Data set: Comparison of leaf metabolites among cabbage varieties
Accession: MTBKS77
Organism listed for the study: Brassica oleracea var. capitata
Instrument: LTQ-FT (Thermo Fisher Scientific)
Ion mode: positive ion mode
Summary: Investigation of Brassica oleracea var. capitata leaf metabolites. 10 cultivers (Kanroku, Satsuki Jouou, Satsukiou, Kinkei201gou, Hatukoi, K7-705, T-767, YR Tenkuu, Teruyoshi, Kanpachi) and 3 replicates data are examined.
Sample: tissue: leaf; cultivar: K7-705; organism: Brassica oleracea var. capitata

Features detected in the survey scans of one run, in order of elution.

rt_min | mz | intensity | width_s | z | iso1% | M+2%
51.59 | 235.180 | 6.9e5 | 19 | 1 | 22 | 1
51.62 | 377.041 | 1.7e5 | 91 | - | - | -
51.65 | 378.035 | 9.2e5 | 47 | - | - | -
51.65 | 380.032 | 2.7e5 | 19 | - | - | -
51.65 | 842.673 | 1.4e5 | 61 | 1 | 54 | 18
51.68 | 382.029 | 4.9e4 | 20 | - | - | -
51.71 | 391.284 | 1.0e5 | 28 | - | - | -
51.83 | 235.180 | 7.0e5 | 18 | - | - | -
51.83 | 380.032 | 2.7e5 | 11 | 1 | 22 | 2
51.86 | 308.001 | 5.6e4 | 53 | - | - | -
51.92 | 236.184 | 1.5e5 | 56 | - | - | -
51.95 | 380.032 | 2.8e5 | 7 | - | - | -
51.95 | 379.038 | 1.3e5 | 102 | - | - | -
51.95 | 1124.721 | 4.6e4 | 54 | 1 | 42 | -
52.01 | 236.184 | 1.3e5 | 7 | - | - | -
52.08 | 380.032 | 2.6e5 | 25 | 1 | 19 | 14
52.20 | 381.035 | 5.0e4 | 72 | - | - | -
52.22 | 236.184 | 1.5e5 | 22 | - | - | -
52.30 | 794.579 | 4.8e4 | 27 | 1 | 56 | -
52.32 | 377.041 | 1.5e5 | 38 | - | - | -
52.42 | 235.180 | 6.6e5 | 6 | - | - | -
52.45 | 608.273 | 1.5e5 | 27 | - | - | -
52.45 | 608.316 | 7.0e4 | 29 | 1 | 18 | -
52.45 | 1126.690 | 5.3e4 | 292 | - | - | -
52.48 | 607.291 | 3.7e6 | 29 | 1 | 45 | 8
52.48 | 380.032 | 2.0e5 | 9 | - | - | -
52.50 | 1123.680 | 8.6e5 | 379 | 1 | 67 | -
52.50 | 1213.579 | 1.4e5 | 21 | 1 | 89 | 40
52.53 | 607.269 | 4.0e5 | 27 | - | - | -
52.53 | 607.249 | 9.3e4 | 30 | 1 | 49 | -
52.55 | 607.302 | 3.1e5 | 18 | 1 | 39 | -
52.55 | 607.313 | 1.5e5 | 29 | - | - | -
52.58 | 235.180 | 6.4e5 | 9 | 1 | 21 | -
52.58 | 236.184 | 1.6e5 | 26 | - | - | -
52.58 | 724.371 | 7.7e4 | 38 | - | - | -
52.65 | 1140.658 | 1.1e5 | 329 | - | - | -
52.70 | 1125.687 | 2.1e5 | 329 | - | - | -
52.73 | 1123.607 | 9.2e4 | 271 | 1 | 67 | 25
52.85 | 236.184 | 1.5e5 | 17 | - | - | -
52.88 | 378.035 | 7.3e5 | 35 | - | - | -
52.88 | 380.032 | 2.1e5 | 33 | - | - | -
52.88 | 377.041 | 1.4e5 | 42 | 1 | 7 | -
52.93 | 1139.654 | 1.6e5 | 504 | - | - | -
53.03 | 378.035 | 7.2e5 | 11 | 1 | 13 | -
53.06 | 235.180 | 6.0e5 | 12 | - | - | -
53.16 | 378.035 | 6.9e5 | 9 | - | - | -
53.16 | 235.180 | 5.9e5 | 6 | 1 | 20 | -
53.23 | 1141.660 | 4.9e4 | 194 | - | - | -
53.26 | 726.360 | 9.0e4 | 143 | - | - | -
53.34 | 378.035 | 6.9e5 | 9 | 1 | 2 | -
53.47 | 236.184 | 1.4e5 | 49 | - | - | -
53.52 | 380.032 | 2.0e5 | 19 | - | - | -
53.52 | 236.184 | 1.2e5 | 6 | - | - | -
53.57 | 378.035 | 6.6e5 | 13 | - | - | -
53.57 | 377.041 | 1.3e5 | 11 | - | - | -
53.60 | 235.180 | 6.1e5 | 30 | - | - | -
53.60 | 599.409 | 1.2e5 | 21 | 1 | 38 | -
53.71 | 378.035 | 7.0e5 | 16 | - | - | -
53.79 | 235.180 | 6.1e5 | 13 | 1 | 22 | -
53.79 | 377.041 | 1.2e5 | 45 | - | - | -
54.04 | 235.180 | 5.9e5 | 11 | - | - | -
54.13 | 766.547 | 5.9e4 | 26 | 1 | 55 | 16
54.27 | 1123.715 | 6.4e4 | 16 | - | - | -
54.36 | 380.032 | 1.7e5 | 16 | - | - | -
54.45 | 236.184 | 1.4e5 | 35 | - | - | -
54.48 | 378.035 | 6.1e5 | 12 | - | - | -
54.54 | 377.042 | 1.1e5 | 11 | - | - | -
54.57 | 380.032 | 1.8e5 | 14 | - | - | -
54.57 | 379.038 | 8.7e4 | 42 | - | - | -
54.60 | 236.184 | 1.4e5 | 16 | - | - | -
54.84 | 378.035 | 6.6e5 | 26 | 1 | 13 | 28
54.97 | 792.562 | 1.2e5 | 7 | 1 | 41 | -
54.97 | 1038.486 | 6.9e4 | 22 | - | - | -
54.97 | 898.631 | 6.5e4 | 24 | 1 | 32 | -
55.00 | 613.482 | 6.6e4 | 9 | - | - | -
55.06 | 309.997 | 1.4e5 | 5 | - | - | -
55.06 | 376.021 | 7.0e4 | 9 | - | - | -
55.06 | 378.018 | 6.2e4 | 9 | - | - | -
55.09 | 376.038 | 2.2e6 | 12 | 1 | 16 | 88
55.09 | 235.180 | 9.8e5 | 8 | 1 | 22 | -
55.09 | 540.613 | 8.1e5 | 19 | 3 | 71 | -
55.09 | 380.032 | 6.2e5 | 12 | 1 | 17 | 14
55.09 | 1103.707 | 1.2e5 | 34 | 1 | 29 | -
55.09 | 610.273 | 7.2e4 | 7 | - | - | -
55.09 | 311.994 | 5.1e4 | 10 | - | - | -
55.12 | 376.043 | 2.1e5 | 15 | 1 | 13 | 37
55.14 | 378.018 | 4.8e4 | 6 | - | - | -
55.17 | 308.001 | 8.5e5 | 5 | - | - | -
55.17 | 551.854 | 8.5e4 | 24 | 2 | 37 | -
55.17 | 545.945 | 6.5e4 | 17 | 3 | 75 | -
55.17 | 540.622 | 6.5e4 | 22 | - | - | -
55.20 | 236.184 | 1.6e5 | 8 | - | - | -
55.20 | 625.277 | 1.3e5 | 34 | - | - | -
55.20 | 609.303 | 1.1e5 | 34 | - | - | -
55.20 | 1114.557 | 6.7e4 | 23 | 2 | 123 | -
55.20 | 641.272 | 6.3e4 | 30 | - | - | -
55.22 | 309.998 | 9.4e5 | 9 | 1 | 20 | 30
55.22 | 810.400 | 2.0e5 | 34 | - | - | -
55.22 | 811.922 | 1.8e5 | 32 | 1 | 8 | -
55.22 | 235.179 | 1.5e5 | 6 | 1 | 20 | -
